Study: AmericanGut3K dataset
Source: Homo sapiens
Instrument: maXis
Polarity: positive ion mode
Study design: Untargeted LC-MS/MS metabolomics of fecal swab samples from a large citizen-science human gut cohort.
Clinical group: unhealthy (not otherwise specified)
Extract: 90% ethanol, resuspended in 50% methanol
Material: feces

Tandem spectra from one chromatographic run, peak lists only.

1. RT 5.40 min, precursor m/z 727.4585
      m/e Abundance
-------------------
 239.1542         7
 413.2668         7
 415.2801       100
 416.2901        30
 425.2339         7
 433.2914        46
 434.2980        14
 667.3055         7
 703.2966        11
 721.3062        14
 724.3348         7
 724.4210        24
 725.3421        22
 725.4131         7

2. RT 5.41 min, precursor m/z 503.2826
      m/e Abundance
-------------------
  87.0439         2
  95.0843         3
 131.0882         2
 154.0170         2
 224.1780         2
 227.0135         2
 262.1187         3
 325.2048         2
 387.1629         2
 457.2798         2
 458.1473         2
 458.1775         3
 491.7313         2
 503.2812       100

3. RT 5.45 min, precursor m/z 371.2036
      m/e Abundance
-------------------
  89.0610         1
 149.1287         1
 157.0966         1
 227.0807         1
 276.0587         1
 316.2857         1
 328.2073         1
 337.9414         1
 338.6974         1
 346.2133         1
 355.2153         1
 355.2644         1
 369.1941         1
 371.2034       100

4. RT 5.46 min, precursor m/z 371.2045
      m/e Abundance
-------------------
  92.0582         1
 163.1086         1
 273.1088         1
 288.9911         1
 295.2302         1
 312.1366         1
 328.2088         1
 329.2045         2
 334.1560         1
 335.6883         1
 346.1727         1
 346.2169         1
 369.2087         1
 371.2039       100

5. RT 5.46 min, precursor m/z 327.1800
      m/e Abundance
-------------------
  79.0522         4
  85.1027         8
  91.0535         4
 149.1305         3
 165.1071         4
 241.0853         3
 251.9960         3
 287.1887         3
 288.1346         4
 303.1542         3
 315.1412         3
 320.1721         4
 325.1547         3
 327.1776       100

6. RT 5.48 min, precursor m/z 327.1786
      m/e Abundance
-------------------
  91.0552         3
 101.0424         2
 104.0698         3
 131.0571         2
 149.0991         2
 149.1317         4
 171.0798         2
 172.0101         2
 189.1532         2
 231.0456         3
 251.0064         2
 299.1643         3
 313.0606         2
 327.1790       100

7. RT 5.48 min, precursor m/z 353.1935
      m/e Abundance
-------------------
 119.0902        13
 147.1144        10
 159.1011         7
 171.1178        11
 171.1409        16
 177.1325         9
 195.1403         8
 233.1630         7
 293.1777        25
 313.1932        13
 331.1904        46
 332.2086        15
 333.1330         7
 353.1968       100

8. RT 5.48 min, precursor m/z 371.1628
      m/e Abundance
-------------------
  97.1006         8
 123.0794        14
 198.9969         6
 200.0414         8
 200.1449         6
 203.0753         6
 268.2661        10
 328.1988        12
 346.2081        10
 348.0089         9
 353.2543         9
 355.2267        10
 369.2484        11
 371.1623       100

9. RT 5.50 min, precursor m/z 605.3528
      m/e Abundance
-------------------
 146.8650         6
 155.0079         6
 171.1382         8
 185.0357         5
 251.2041         5
 349.2138         5
 405.1645        10
 461.2331         5
 560.2106         5
 564.8530         7
 585.9956         6
 601.3699         6
 603.2903        10
 605.3511       100

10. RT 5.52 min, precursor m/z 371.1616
      m/e Abundance
-------------------
  85.1005         4
 121.0703         5
 151.1457         4
 179.0231         6
 185.0198         5
 229.9951         5
 251.1942         4
 328.2059         6
 339.0022         6
 346.2120        16
 355.2261         5
 369.1399         5
 369.3585         4
 371.1633       100

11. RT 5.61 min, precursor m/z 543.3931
      m/e Abundance
-------------------
  89.0599         4
 133.0865         4
 177.1125         3
 199.1693       100
 200.1730        12
 201.1761         2
 331.2480         1
 375.1978         1
 525.3632        18
 526.3681         5
 527.3648         1
 543.3937         8

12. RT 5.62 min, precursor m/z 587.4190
      m/e Abundance
-------------------
  89.0593         5
 133.0858         4
 177.1114         2
 199.1696       100
 200.1722        12
 201.1758         1
 331.2477         1
 419.2280         2
 569.3903        17
 570.3962         5
 587.4198        15

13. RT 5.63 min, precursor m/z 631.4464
      m/e Abundance
-------------------
  89.0593         6
 133.0854         6
 177.1126         2
 199.1696       100
 200.1726        12
 463.2527         2
 613.4160        12
 614.4208         3
 631.4459        16

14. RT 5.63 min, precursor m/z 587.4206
      m/e Abundance
-------------------
  89.0600         5
 133.0861         6
 177.1122         2
 199.1694       100
 200.1732        12
 331.2476         1
 419.2243         1
 569.3894        17
 570.3928         6
 571.3946         2
 587.4194        14

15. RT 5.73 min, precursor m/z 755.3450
      m/e Abundance
-------------------
 117.0948        10
 147.0686        12
 211.1516        11
 221.1488        15
 371.1670        14
 455.2400        15
 513.2759        15
 635.3278        21
 636.3141        10
 693.3487        22
 695.3340        33
 696.3181        11
 753.3634        59
 755.3506       100

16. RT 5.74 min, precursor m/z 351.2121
      m/e Abundance
-------------------
  81.0711        12
  82.0711        10
  95.0869        16
 109.1019        14
 129.0676        10
 151.1445        17
 152.1532        11
 191.1764        10
 201.1320        10
 231.1644        11
 291.1971        14
 335.3022        12
 349.1894        13
 351.2141       100

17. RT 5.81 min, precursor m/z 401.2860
      m/e Abundance
-------------------
  95.0893         6
 123.0826         5
 125.0192         4
 207.1776         4
 236.0160         4
 267.2036         4
 271.9319         4
 296.3118         6
 351.9644         5
 356.2426         6
 399.1764         4
 399.2672        11
 399.3030         6
 401.2866       100

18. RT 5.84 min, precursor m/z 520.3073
      m/e Abundance
-------------------
 133.0841        26
 133.0999        26
 147.1136        19
 161.1377        17
 203.1794        92
 204.1822        27
 261.2203        20
 263.2074        56
 323.2158        29
 383.2395        74
 439.2543        17
 441.2816        18
 443.2631       100
 444.2720        20

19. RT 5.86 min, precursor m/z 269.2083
      m/e Abundance
-------------------
  85.0622         6
 103.0762         6
 139.1448         9
 146.0272        12
 151.1439        13
 177.0088         9
 207.0873        10
 209.1868         6
 226.1662         7
 236.0860        11
 269.2090       100

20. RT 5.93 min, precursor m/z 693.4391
      m/e Abundance
-------------------
  89.0576        10
  90.0631         5
 161.1373         5
 455.2862         6
 552.5358        12
 553.5468         7
 577.2985         5
 635.3081         6
 637.3154         9
 689.4418        11
 690.3842         8
 690.4527        10
 691.4435        10
 693.4391       100

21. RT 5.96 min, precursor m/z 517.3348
      m/e Abundance
-------------------
  89.0617         7
 133.0885        11
 156.0756         6
 177.1098         9
 360.6779         7
 381.2607         8
 449.1698         6
 468.4970         6
 469.3096         7
 472.1695         6
 477.1916         8
 514.2974         6
 515.3212        10
 517.3308       100

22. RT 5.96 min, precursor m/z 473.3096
      m/e Abundance
-------------------
 147.0382         8
 157.0111         7
 217.1081         5
 227.0536         6
 242.1987         7
 269.1960         6
 281.2264         7
 355.1909         6
 359.2090         6
 433.1975         9
 470.3077         6
 471.3019         8
 471.3380         9
 473.3090       100

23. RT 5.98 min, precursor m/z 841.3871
      m/e Abundance
-------------------
 169.0994         6
 279.2149        19
 280.2211         6
 297.2441         6
 339.2314         6
 721.3527        14
 735.7677         6
 779.3695         6
 781.3555        16
 782.3679        13
 838.5327         6
 839.4005        51
 839.4926        15
 841.3909       100

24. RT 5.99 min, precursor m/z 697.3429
      m/e Abundance
-------------------
  89.0566        17
 117.0907        16
 124.0816        17
 133.0937        17
 159.1019        13
 177.1152        21
 265.1636        14
 516.3074        14
 552.5370        46
 635.3351        18
 637.3253        16
 687.4230        14
 695.3599       100
 697.3453        73

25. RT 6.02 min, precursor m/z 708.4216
      m/e Abundance
-------------------
 102.0687        26
 131.0862        18
 133.0829        24
 177.1137        21
 183.1164        29
 328.2371        25
 469.2603        20
 529.2838        24
 589.2995        31
 649.3185        42
 649.9295        18
 650.3258        25
 705.4390        33
 708.4236       100

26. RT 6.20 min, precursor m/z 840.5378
      m/e Abundance
-------------------
 133.0860         1
 227.2010         3
 228.2056         2
 639.3549         2
 836.5848         2
 837.5020         6
 838.0034         4
 838.5080         2
 840.5380       100

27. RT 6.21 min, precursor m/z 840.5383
      m/e Abundance
-------------------
 227.2007         4
 228.2030         2
 639.3571         3
 836.5849         2
 837.5027         3
 837.9991         2
 840.5393       100

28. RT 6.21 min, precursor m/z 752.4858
      m/e Abundance
-------------------
 227.2013         2
 228.2049         2
 551.3038         3
 749.4496         3
 749.9547         3
 750.4537         2
 752.4858       100

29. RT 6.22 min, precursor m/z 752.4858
      m/e Abundance
-------------------
 227.2012         2
 228.2032         2
 551.3032         3
 749.4522         1
 752.4859       100

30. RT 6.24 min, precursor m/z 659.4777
      m/e Abundance
-------------------
  89.0597         5
 133.0854         7
 177.1124         3
 221.1370         2
 227.2007       100
 228.2041        16
 229.2065         2
 359.2785         1
 463.2505         2
 597.4200         1
 641.4473        15
 642.4498         6
 643.4545         1
 659.4769        26

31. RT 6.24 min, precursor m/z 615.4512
      m/e Abundance
-------------------
  89.0595         4
 133.0861         5
 177.1123         3
 221.1380         1
 227.2009       100
 228.2043        14
 229.2057         2
 419.2245         2
 597.4211        14
 598.4242         5
 615.4521        14

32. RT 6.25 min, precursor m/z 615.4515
      m/e Abundance
-------------------
  89.0596         5
 133.0858         5
 177.1128         3
 221.1396         1
 227.2008       100
 228.2041        16
 229.2077         2
 359.2801         1
 419.2260         2
 597.4215        19
 598.4252         7
 599.4290         1
 615.4519        20

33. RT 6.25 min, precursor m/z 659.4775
      m/e Abundance
-------------------
  89.0595         5
 133.0856         7
 177.1125         3
 227.2008       100
 228.2042        16
 229.2072         2
 463.2520         2
 597.4213         2
 641.4473        10
 642.4497         4
 659.4771        18

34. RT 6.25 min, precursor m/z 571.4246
      m/e Abundance
-------------------
  89.0595         3
 133.0859         4
 177.1114         2
 221.1377         1
 227.2009       100
 228.2044        15
 229.2062         2
 375.1992         2
 553.3954        16
 554.3982         5
 555.4005         1
 571.4247        10

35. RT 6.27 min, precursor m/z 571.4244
      m/e Abundance
-------------------
  89.0596         4
 133.0859         4
 177.1122         2
 227.2009       100
 228.2045        15
 229.2075         2
 359.2799         1
 553.3953        21
 554.3974         7
 555.4030         2
 571.4250        14

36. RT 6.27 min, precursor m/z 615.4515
      m/e Abundance
-------------------
  89.0592         5
 133.0860         5
 177.1116         2
 227.2012       100
 228.2044        17
 229.2067         2
 419.2259         2
 553.3969         2
 597.4218        14
 598.4257         5
 615.4518        16

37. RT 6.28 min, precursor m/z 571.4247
      m/e Abundance
-------------------
  89.0597         4
 133.0861         4
 177.1127         2
 227.2007       100
 228.2039        15
 229.2066         1
 553.3951        17
 554.3975         6
 571.4245        10

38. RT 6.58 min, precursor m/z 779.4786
      m/e Abundance
-------------------
 206.1134         2
 227.2025        11
 228.2029         5
 242.2844         2
 345.2463         2
 459.2873         2
 723.3920         3
 724.4107         2
 733.4882         2
 775.4835         7
 776.4359         2
 776.5005         3
 777.4947        17
 779.4773       100

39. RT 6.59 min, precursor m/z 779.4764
      m/e Abundance
-------------------
  89.0592         2
 119.0836         2
 175.0967         1
 227.2030         5
 228.2008         2
 229.2108         1
 325.2772         4
 723.3857         2
 766.3110         1
 775.5181        10
 776.5115         5
 777.4948        10
 777.9764         1
 779.4770       100

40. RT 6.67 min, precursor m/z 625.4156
      m/e Abundance
-------------------
 227.2006        26
 228.2038         3
 243.9413         3
 245.9382         3
 287.9486         3
 289.9426         3
 393.9707         3
 413.9776         3
 455.9883         3
 475.9945         3
 477.9890         5
 540.0069        11
 622.0289       100
 623.0328        24

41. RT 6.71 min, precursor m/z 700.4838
      m/e Abundance
-------------------
  87.0443        15
 121.0983         6
 133.0837        16
 144.0751         6
 175.0983         6
 177.1091        14
 199.1272         7
 227.2009       100
 228.2036        10
 301.8462         6
 697.3692        22
 698.3844        16
 698.4633         8
 700.4882        80

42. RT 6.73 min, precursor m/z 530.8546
      m/e Abundance
-------------------
  89.0607         6
 133.0853        10
 177.1112         8
 188.1011         4
 255.2312        75
 256.2350        16
 275.1127         4
 457.2873         8
 458.2770         4
 522.3397         9
 522.8339         5
 528.3217         6
 529.2979       100
 530.8521        11

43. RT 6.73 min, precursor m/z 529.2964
      m/e Abundance
-------------------
  89.0581         6
 107.0845         4
 133.0868         5
 144.0749         4
 177.1151         6
 255.2321        78
 256.2368        15
 257.2378         4
 457.2791        19
 458.2812         6
 522.3450         8
 526.3572         4
 527.3333         5
 529.2987       100

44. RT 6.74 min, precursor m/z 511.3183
      m/e Abundance
-------------------
  89.0585         6
 133.0856         6
 142.0266         2
 166.0900         2
 177.1098         4
 188.1045         3
 227.2004        71
 228.2033        10
 255.2316        57
 256.2355        12
 465.3454         3
 500.3260         3
 508.8383         4
 511.3175       100

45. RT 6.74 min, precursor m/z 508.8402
      m/e Abundance
-------------------
  89.0597         9
 133.0857         5
 210.1196         3
 211.2070         4
 227.2002       100
 228.2051        16
 255.2316        85
 256.2364        15
 395.2263         3
 465.3516         3
 500.3300         8
 500.8329         4
 507.2951         4
 508.8363         6

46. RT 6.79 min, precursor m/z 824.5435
      m/e Abundance
-------------------
 255.2321         3
 256.2360         2
 595.3290         2
 820.5861         2
 821.5969         1
 824.5437       100

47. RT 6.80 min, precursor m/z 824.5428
      m/e Abundance
-------------------
 255.2319         3
 256.2348         1
 595.3311         3
 820.5861         2
 824.5429       100

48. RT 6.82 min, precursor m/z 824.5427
      m/e Abundance
-------------------
 255.2321         2
 256.2349         2
 595.3296         2
 820.5939         2
 824.5435       100

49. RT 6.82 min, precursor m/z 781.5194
      m/e Abundance
-------------------
 551.3045         1
 779.5132       100
 781.5202        11

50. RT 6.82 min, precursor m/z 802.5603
      m/e Abundance
-------------------
  89.0596         6
 133.0854         9
 177.1119         6
 221.1383         1
 255.2318       100
 256.2357        14
 257.2368         2
 265.1667         2
 299.2602         1
 309.1882         1
 387.3105         3
 799.5107         1
 802.5627        10

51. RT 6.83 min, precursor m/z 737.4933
      m/e Abundance
-------------------
 507.2748         1
 735.4868       100
 737.4932        11

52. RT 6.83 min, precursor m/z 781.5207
      m/e Abundance
-------------------
 779.5134       100
 781.5207        11

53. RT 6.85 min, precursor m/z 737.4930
      m/e Abundance
-------------------
 507.2780         1
 735.4870       100
 737.4930        11

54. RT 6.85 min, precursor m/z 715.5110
      m/e Abundance
-------------------
  89.0593         6
 133.0857         7
 177.1113         5
 221.1378         1
 255.2320       100
 256.2354        20
 257.2392         2
 299.2573         1
 387.3110         2
 713.5049        12
 715.5106         1

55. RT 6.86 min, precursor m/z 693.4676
      m/e Abundance
-------------------
 463.2515         1
 691.4614       100
 693.4672        10

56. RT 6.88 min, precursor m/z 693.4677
      m/e Abundance
-------------------
 463.2521         1
 691.4609       100
 693.4668        11

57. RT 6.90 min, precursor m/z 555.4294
      m/e Abundance
-------------------
  89.0591         2
 133.0854         3
 177.1119         1
 255.2321       100
 256.2354        17
 257.2377         2
 331.1742         1
 537.3992        15
 538.4030         5
 539.4082         1
 555.4299         7

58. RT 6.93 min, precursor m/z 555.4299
      m/e Abundance
-------------------
  89.0596         3
 133.0858         4
 177.1121         2
 255.2318       100
 256.2352        18
 257.2394         2
 537.4005        19
 538.4027         6
 539.4049         1
 555.4301         7

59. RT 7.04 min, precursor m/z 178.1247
      m/e Abundance
-------------------
 119.0475        19
 178.1237       100

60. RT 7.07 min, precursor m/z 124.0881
      m/e Abundance
-------------------
  84.0450         5
 115.9395         5
 124.0861       100
